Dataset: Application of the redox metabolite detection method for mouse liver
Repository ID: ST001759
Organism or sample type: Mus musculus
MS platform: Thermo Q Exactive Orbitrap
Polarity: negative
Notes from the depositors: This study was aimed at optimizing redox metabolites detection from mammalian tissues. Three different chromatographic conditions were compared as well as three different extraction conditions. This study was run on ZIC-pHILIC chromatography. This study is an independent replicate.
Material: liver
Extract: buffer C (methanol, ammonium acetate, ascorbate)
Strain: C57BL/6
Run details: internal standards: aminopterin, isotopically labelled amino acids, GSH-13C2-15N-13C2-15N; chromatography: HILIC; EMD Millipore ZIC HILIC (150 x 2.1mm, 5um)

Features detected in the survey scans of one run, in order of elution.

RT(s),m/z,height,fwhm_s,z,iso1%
484,123.056,3.1e4,29,-,-
484,93.019,2.8e4,6,-,-
484,343.034,2.6e4,6,-,-
484,158.119,2.5e4,16,-,-
484,221.118,2.3e4,6,-,-
484,317.049,2.1e4,11,-,-
486,281.052,1.5e5,11,1,10
486,214.996,9.4e4,18,-,-
486,452.120,4.5e4,29,-,-
486,157.012,4.1e4,15,-,-
486,194.986,3.6e4,14,-,-
486,214.971,2.5e4,8,-,-
486,287.039,2.4e4,11,-,-
486,344.076,2.2e4,9,-,-
486,74.962,2.2e4,18,-,-
486,250.947,2.1e4,14,-,-
487,213.143,2.5e4,8,-,-
489,102.056,1.1e5,33,-,-
489,291.036,6.4e4,14,-,-
489,405.097,3.6e4,10,-,-
489,216.993,3.4e4,17,-,-
489,123.009,2.5e4,87,-,-
489,199.134,2.2e4,59,-,-
489,454.117,2.1e4,3,-,-
490,180.991,7.6e4,15,-,-
490,315.057,3.6e4,13,-,-
490,182.988,3.3e4,17,-,-
490,322.083,3.2e4,8,-,-
490,164.072,2.7e4,21,-,-
490,162.093,2.1e4,18,-,-
490,325.095,2.1e4,12,-,-
492,267.025,5.1e4,12,-,-
492,116.080,2.6e4,33,-,-
492,180.926,2.3e4,11,-,-
492,431.031,2.1e4,6,-,-
493,157.037,2.0e5,23,-,-
493,145.062,2.9e4,20,-,-
495,594.063,1.3e5,11,1,22
495,145.021,5.4e4,15,-,-
495,319.031,4.7e4,17,-,-
495,97.004,3.4e4,17,-,-
495,222.915,3.3e4,13,-,-
495,852.151,3.0e4,14,-,-
495,346.056,2.6e4,18,-,-
495,162.960,2.4e4,6,-,-
495,125.061,2.3e4,38,-,-
496,437.026,1.6e5,12,1,15
496,134.047,1.8e5,23,-,-
496,286.038,6.3e4,13,-,-
496,160.025,4.7e4,21,-,-
496,156.943,4.5e4,23,-,-
496,86.025,2.7e4,18,-,-
496,426.070,2.6e4,12,-,-
496,116.035,2.4e4,14,-,-
498,144.006,8.1e4,21,-,-
498,394.966,5.0e4,5,-,-
498,616.047,3.7e4,9,1,26
498,182.007,3.3e4,12,-,-
498,267.073,2.9e4,6,-,-
498,208.010,2.5e4,11,-,-
498,125.097,2.3e4,11,-,-
498,184.968,2.2e4,12,-,-
498,218.031,2.1e4,12,-,-
498,294.994,2.1e4,8,-,-
498,180.067,2.1e4,8,-,-
499,88.040,1.3e5,29,-,-
499,337.042,9.1e4,16,-,-
499,425.569,8.3e4,12,-,-
499,199.001,7.1e4,15,-,-
499,122.968,6.2e4,21,-,-
499,191.039,6.0e4,17,-,-
499,188.939,4.7e4,21,-,-
499,133.014,4.5e4,27,-,-
499,166.975,4.5e4,11,-,-
499,125.900,4.3e4,14,-,-
499,228.932,4.2e4,17,-,-
499,140.978,4.0e4,21,-,-
499,239.140,3.9e4,14,-,-
499,221.182,2.9e4,8,-,-
499,288.109,2.5e4,12,-,-
499,272.062,2.2e4,4,-,-
499,204.913,2.2e4,17,-,-
499,381.085,2.2e4,5,-,-
499,169.098,2.2e4,12,-,-
499,74.994,2.1e4,9,-,-
501,90.971,1.4e5,135,-,-
501,96.977,9.8e4,15,-,-
501,383.047,9.2e4,15,1,13
501,274.130,4.1e4,11,-,-
501,203.054,3.9e4,11,-,-
501,382.063,3.1e4,11,1,27
501,187.061,2.7e4,21,-,-
501,206.950,2.5e4,18,-,-
501,142.051,2.2e4,6,-,-
501,386.035,2.1e4,11,-,-
502,152.535,9.0e4,15,-,-
502,392.052,3.5e4,11,-,-
502,207.139,2.2e4,11,-,-
504,370.070,9.9e4,12,-,-
504,159.543,3.7e4,12,-,-
504,162.960,3.4e4,11,-,-
504,365.037,2.5e4,16,-,-
504,305.052,2.5e4,15,-,-
504,166.023,2.4e4,12,-,-
505,376.137,1.9e5,12,1,19
505,153.997,1.5e5,6,-,-
505,335.043,1.3e5,3,-,-
505,323.080,1.0e5,6,-,-
505,163.908,9.8e4,6,-,-
505,137.967,8.7e4,6,-,-
505,403.556,8.4e4,3,-,-
505,279.039,7.6e4,2,-,-
505,165.906,7.3e4,6,-,-
505,164.072,6.0e4,15,-,-
505,154.015,4.3e4,36,-,-
505,300.040,4.2e4,20,-,-
505,152.981,3.9e4,20,-,-
505,154.947,3.7e4,29,-,-
505,277.145,3.6e4,6,-,-
505,244.985,3.6e4,5,-,-
505,232.094,3.6e4,23,-,-
505,348.058,3.5e4,12,-,-
505,182.075,3.4e4,15,-,-
505,294.993,3.1e4,3,-,-
505,144.030,3.0e4,12,-,-
505,247.040,2.9e4,6,-,-
505,141.056,2.9e4,30,-,-
505,321.045,2.7e4,5,-,-
505,127.999,2.6e4,15,-,-
505,213.002,2.4e4,9,-,-
505,295.885,2.3e4,3,-,-
505,207.012,2.3e4,6,-,-
507,347.026,1.0e5,14,-,-
507,236.005,8.1e4,12,-,-
507,353.073,9.7e4,19,1,22
507,342.075,4.5e4,14,-,-
507,114.020,4.4e4,24,-,-
507,220.147,3.7e4,5,-,-
507,232.925,3.7e4,5,-,-
507,209.067,3.2e4,14,-,-
507,161.057,3.1e4,14,-,-
507,361.008,3.0e4,17,-,-
507,368.125,2.1e4,8,-,-
508,369.121,7.6e4,9,-,-
508,397.117,5.3e4,9,1,43
508,141.980,4.4e4,14,-,-
508,100.040,3.7e4,80,-,-
508,160.062,3.2e4,35,-,-
508,211.134,3.0e4,18,-,-
508,109.041,3.0e4,23,-,-
510,283.030,1.6e5,25,-,-
510,226.039,8.1e4,29,-,-
510,298.047,3.2e4,8,-,-
510,112.040,3.1e4,32,-,-
510,140.035,2.7e4,21,-,-
510,293.052,2.4e4,8,-,-
510,105.936,2.4e4,6,-,-
512,299.036,3.9e4,9,-,-
513,287.010,1.2e5,3,-,-
513,169.992,8.3e4,6,-,-
513,99.045,4.8e4,30,-,-
513,385.117,4.5e4,6,-,-
513,307.085,4.3e4,6,-,-
513,239.115,3.7e4,6,-,-
513,233.191,2.9e4,5,-,-
513,443.122,2.8e4,7,-,-
513,391.050,2.6e4,9,-,-
513,396.096,2.4e4,8,-,-
513,397.098,2.3e4,3,-,-
513,353.200,2.3e4,6,-,-
514,413.111,4.3e4,7,-,-
515,83.014,1.3e5,7,-,-
515,394.081,1.2e5,3,-,-
515,388.082,8.6e4,15,-,-
515,409.061,7.6e4,6,-,-
515,383.080,6.6e4,13,-,-
515,378.085,4.9e4,6,1,12
515,280.029,4.9e4,12,-,-
515,159.066,4.7e4,27,-,-
515,479.089,4.4e4,16,-,-
515,377.003,4.4e4,4,-,-
515,148.033,4.2e4,21,-,-
515,237.007,3.8e4,8,-,-
515,166.041,3.5e4,9,-,-
515,310.078,3.3e4,10,-,-
515,201.113,3.0e4,9,-,-
515,261.059,2.9e4,6,-,-
515,74.025,2.9e4,6,-,-
515,457.056,2.8e4,6,-,-
515,322.083,2.4e4,8,-,-
515,223.134,2.4e4,6,-,-
515,358.025,2.4e4,7,-,-
515,415.097,2.3e4,9,-,-
515,405.125,2.3e4,6,-,-
515,279.008,2.3e4,4,-,-
515,322.997,2.1e4,10,-,-
516,289.054,5.0e4,16,-,-
516,191.067,8.0e4,19,-,-
516,133.087,7.5e4,177,-,-
516,72.993,6.3e4,12,-,-
516,336.092,5.7e4,3,-,-
516,435.074,4.8e4,10,-,-
516,131.071,4.3e4,12,-,-
516,293.019,3.0e4,12,-,-
517,233.007,2.5e4,7,-,-
517,298.029,5.2e4,18,-,-
517,251.009,4.5e4,9,-,-
517,266.151,4.2e4,9,-,-
517,152.035,4.2e4,16,-,-
517,245.114,2.7e4,4,-,-
517,277.054,2.4e4,3,-,-
517,239.035,2.4e4,6,-,-
517,461.078,2.1e4,7,-,-
519,96.977,1.4e5,10,-,-
519,141.017,1.2e5,25,-,-
519,141.020,7.0e4,16,-,-
519,453.092,5.5e4,13,-,-
519,347.060,5.1e4,6,-,-
519,299.037,4.1e4,6,-,-
519,410.075,3.9e4,12,-,-
519,149.097,3.8e4,29,-,-
519,378.085,3.8e4,4,-,-
519,564.168,3.5e4,4,-,-
519,146.961,3.3e4,7,-,-
519,299.118,3.3e4,4,-,-
519,631.134,3.1e4,4,-,-
519,441.154,2.4e4,4,-,-
520,393.114,2.7e4,12,-,-
520,405.090,1.3e5,16,-,-
520,103.999,8.0e4,30,-,-
520,417.071,6.3e4,10,1,8
520,167.045,6.2e4,13,-,-
520,257.026,5.7e4,15,-,-
520,463.094,5.4e4,12,-,-
520,375.115,4.6e4,11,-,-
520,368.072,4.5e4,4,-,-
520,389.083,3.4e4,4,-,-
520,277.033,3.4e4,10,-,-
520,397.069,3.3e4,4,-,-
520,307.084,3.3e4,4,-,-
520,239.202,3.2e4,4,-,-
520,435.136,2.6e4,12,-,-
520,443.120,2.4e4,4,-,-
520,505.247,2.2e4,4,-,-
522,372.103,1.0e5,9,-,-
522,393.084,3.7e4,7,-,-
522,562.168,2.8e4,6,-,-
522,368.089,1.8e5,12,-,-
522,392.113,1.2e5,7,-,-
522,563.165,6.9e4,16,-,-
522,205.052,5.8e4,19,-,-
522,433.066,4.8e4,4,-,-
522,461.131,3.4e4,6,-,-
522,140.036,3.1e4,6,-,-
522,294.179,2.9e4,4,-,-
522,355.052,2.7e4,6,-,-
523,412.091,1.9e5,3,-,-
523,83.014,1.9e5,9,-,-
523,95.980,1.8e5,397,-,-
523,254.016,1.7e5,6,-,-
523,413.075,1.5e5,3,-,-
523,394.068,1.5e5,13,-,-
523,219.071,1.5e5,15,-,-
523,323.079,1.4e5,6,-,-
523,267.073,1.3e5,6,-,-
523,352.094,1.3e5,12,-,-
523,242.052,1.1e5,6,-,-
523,86.000,9.2e4,6,-,-
523,137.967,8.4e4,7,-,-
523,245.043,8.0e4,4,-,-
523,366.073,7.7e4,4,-,-
523,102.028,6.7e4,21,-,-
523,396.096,6.4e4,4,-,-
523,381.049,5.7e4,4,-,-
523,321.044,5.7e4,7,-,-
523,338.078,5.6e4,6,-,-
523,363.038,5.5e4,6,-,-
523,411.095,4.3e4,4,-,-
523,258.047,4.2e4,10,-,-
523,572.081,3.9e4,6,-,-
523,337.059,3.7e4,6,-,-
523,546.172,3.5e4,12,-,-
523,239.140,3.2e4,4,-,-
523,295.097,3.0e4,6,-,-
523,224.083,3.0e4,4,-,-
523,384.079,2.9e4,10,-,-
523,236.005,2.8e4,6,-,-
523,412.079,2.8e4,7,-,-
523,322.083,2.8e4,6,-,-
523,253.010,2.5e4,6,-,-
523,347.103,2.4e4,10,-,-
523,417.188,2.4e4,4,-,-
523,302.052,2.3e4,4,-,-
525,666.124,5.3e4,13,-,-
525,514.284,3.5e4,4,-,-
525,686.103,1.4e5,11,1,27
525,195.033,1.1e5,7,-,-
525,159.030,7.4e4,19,-,-
525,331.114,5.2e4,9,-,-
525,332.084,5.1e4,6,-,-
525,114.056,5.1e4,6,-,-
525,298.943,5.0e4,3,-,-
525,350.078,4.2e4,6,-,-
525,378.085,3.7e4,7,-,-
525,375.078,3.5e4,4,-,-
525,297.244,2.9e4,4,-,-
525,261.060,2.5e4,4,-,-
525,291.161,2.3e4,3,-,-
526,335.043,1.4e5,6,-,-
526,305.065,1.9e5,7,-,-
526,334.126,1.8e5,9,1,17
526,547.169,1.6e5,12,1,24
526,153.017,1.5e5,25,-,-
526,163.074,1.2e5,12,-,-
526,72.017,7.2e4,12,-,-
526,309.174,5.2e4,9,-,-
526,269.088,4.4e4,6,-,-
526,221.183,3.7e4,4,-,-
526,328.078,3.2e4,9,-,-
526,307.114,2.8e4,4,-,-
526,241.145,2.6e4,4,-,-
526,270.252,2.6e4,4,-,-
526,431.032,2.6e4,3,-,-
526,342.077,2.4e4,6,-,-
528,365.052,2.0e5,9,1,5
528,206.031,2.0e5,37,-,-
528,310.102,1.9e5,10,1,12
528,393.066,1.1e5,7,-,-
528,96.977,1.1e5,13,-,-
528,421.587,8.5e4,8,-,-
528,181.029,8.1e4,9,-,-
528,102.056,7.2e4,9,-,-
528,155.059,7.0e4,13,-,-
528,227.992,6.8e4,10,-,-
528,248.065,6.0e4,4,-,-
528,269.028,4.8e4,3,-,-
528,282.034,4.7e4,7,-,-
528,299.017,4.6e4,4,-,-
528,73.792,4.1e4,6,-,-
528,73.793,3.9e4,7,-,-
528,290.125,3.5e4,4,-,-
528,289.117,3.5e4,4,-,-
528,86.033,3.2e4,6,-,-
528,550.090,3.0e4,4,-,-
528,571.151,2.7e4,4,-,-
528,396.083,2.6e4,9,-,-
528,299.044,2.3e4,6,-,-
529,352.077,1.9e5,6,-,-
529,615.183,3.2e4,6,-,-
529,301.059,3.1e4,6,-,-
529,161.009,1.7e5,12,-,-
529,143.556,1.6e5,12,-,-
529,130.023,1.2e5,31,-,-
529,397.080,1.1e5,10,-,-
529,223.028,8.7e4,81,-,-
529,369.057,7.6e4,10,-,-
529,382.064,5.6e4,9,-,-
529,227.072,5.2e4,6,-,-
529,360.123,4.9e4,4,-,-
529,250.145,4.8e4,9,-,-
529,254.221,4.1e4,4,-,-
529,319.048,3.7e4,4,-,-
529,366.040,3.7e4,4,-,-
529,226.039,3.3e4,7,-,-
529,234.158,3.1e4,3,-,-
529,273.008,2.7e4,7,-,-
529,559.133,2.7e4,6,-,-
529,565.119,2.4e4,3,-,-
531,90.028,1.4e5,25,-,-
531,339.058,9.0e4,12,-,-
531,395.021,7.4e4,6,-,-
531,231.099,6.7e4,7,-,-
531,162.049,5.9e4,19,-,-
531,347.026,5.8e4,9,-,-
531,245.013,5.6e4,13,-,-
531,78.959,5.5e4,10,-,-
531,305.051,4.6e4,6,-,-
531,229.988,4.6e4,4,-,-
531,242.221,4.4e4,4,-,-
531,280.236,4.3e4,4,-,-
531,392.065,3.4e4,4,-,-
531,366.069,3.4e4,4,-,-
531,365.557,3.1e4,6,-,-
531,298.046,3.0e4,4,-,-
531,342.132,2.9e4,4,-,-
532,571.054,1.4e5,6,-,-
532,381.074,9.9e4,16,-,-
532,372.031,9.3e4,6,-,-
532,520.036,9.1e4,6,-,-
532,413.135,7.1e4,6,-,-
532,463.001,4.4e4,3,-,-
532,263.071,4.2e4,7,-,-
532,224.083,4.1e4,7,-,-
532,393.535,4.0e4,9,-,-
532,486.134,3.9e4,4,-,-
532,384.051,3.8e4,7,-,-
532,565.036,3.6e4,7,-,-
532,257.028,3.6e4,7,-,-
534,228.081,9.8e4,7,-,-
534,297.153,8.5e4,4,-,-
